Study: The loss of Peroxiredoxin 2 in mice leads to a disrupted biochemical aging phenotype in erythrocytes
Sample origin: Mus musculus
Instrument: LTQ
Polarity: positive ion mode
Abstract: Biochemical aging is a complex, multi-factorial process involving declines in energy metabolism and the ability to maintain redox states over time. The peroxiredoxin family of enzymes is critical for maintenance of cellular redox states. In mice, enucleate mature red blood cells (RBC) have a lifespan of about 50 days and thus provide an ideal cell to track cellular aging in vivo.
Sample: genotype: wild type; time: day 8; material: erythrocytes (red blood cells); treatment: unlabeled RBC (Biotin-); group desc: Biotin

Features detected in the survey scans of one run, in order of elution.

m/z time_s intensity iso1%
423.4 352 1.3e4 -
541.3 352 1.1e4 -
132.3 352 1.1e4 -
543.4 352 1.1e4 -
216.2 352 1.1e4 -
421.3 352 1.0e4 -
744.4 353 3.4e4 -
466.3 353 2.9e4 -
510.1 353 2.8e4 22
163.1 353 1.8e4 -
471.5 353 1.7e4 -
927.5 353 1.6e4 -
515.4 353 1.6e4 -
124.1 353 1.5e4 -
582.4 353 1.1e4 -
536.2 353 9.9e3 -
577.5 353 9.7e3 -
816.5 353 5.2e4 54
503.5 353 4.2e4 38
557.5 353 1.9e4 -
627.2 353 1.2e4 -
180.3 353 7.7e4 -
794.7 353 2.9e4 -
911.7 353 2.3e4 -
422.2 353 2.0e4 -
481.2 353 1.6e4 -
321.4 353 1.0e4 -
406.4 354 6.6e4 -
451.0 354 5.1e4 31
409.0 354 4.6e4 -
801.6 354 3.1e4 -
449.4 354 3.0e4 -
535.5 354 2.3e4 -
513.6 354 1.7e4 -
929.6 354 1.7e4 -
214.2 354 1.0e4 -
807.0 354 6.4e4 -
926.9 354 5.2e4 -
821.8 354 3.7e4 -
826.5 354 3.4e4 -
405.5 354 2.8e4 -
826.0 354 2.6e4 -
337.1 354 2.4e4 -
447.3 354 2.2e4 -
825.0 354 1.9e4 -
453.2 354 1.6e4 -
846.4 354 1.4e4 -
725.7 354 1.2e4 -
907.1 354 1.0e4 -
644.5 354 1.0e4 -
241.2 355 1.1e4 -
388.2 355 4.6e4 -
770.1 355 3.4e4 -
777.9 355 2.6e4 -
896.8 356 2.0e4 -
779.3 356 1.8e4 -
371.1 356 1.2e4 -
773.1 356 1.2e4 -
777.5 356 2.9e4 -
792.4 356 1.4e4 -
450.3 356 1.6e4 -
959.1 356 1.5e4 -
876.4 356 1.1e4 -
219.2 356 9.9e3 -
771.0 357 2.2e4 -
586.4 357 1.1e4 -
663.2 357 1.1e4 -
778.3 357 2.2e4 -
148.3 358 2.5e4 -
223.1 358 2.4e4 -
955.8 358 2.3e4 56
278.4 358 1.8e4 -
241.3 358 1.4e4 -
314.3 358 1.2e4 -
159.1 358 1.2e4 -
289.1 358 1.0e4 -
180.1 358 2.9e4 -
817.4 358 2.7e4 -
842.5 358 1.9e4 -
389.4 358 1.5e4 -
298.2 358 1.4e4 -
232.3 358 1.2e4 -
985.6 358 1.1e4 -
904.2 358 1.1e4 -
328.3 358 1.0e4 -
287.4 358 1.0e4 -
247.1 358 1.0e4 -
290.1 358 9.8e3 -
384.1 358 6.6e4 -
194.9 358 4.3e4 -
339.3 358 2.1e4 -
868.0 358 1.8e4 -
773.8 358 1.8e4 -
393.3 358 1.7e4 -
435.6 358 1.4e4 -
227.1 358 1.4e4 -
547.3 358 1.3e4 -
925.7 358 1.3e4 -
132.2 358 1.2e4 -
124.1 358 1.2e4 -
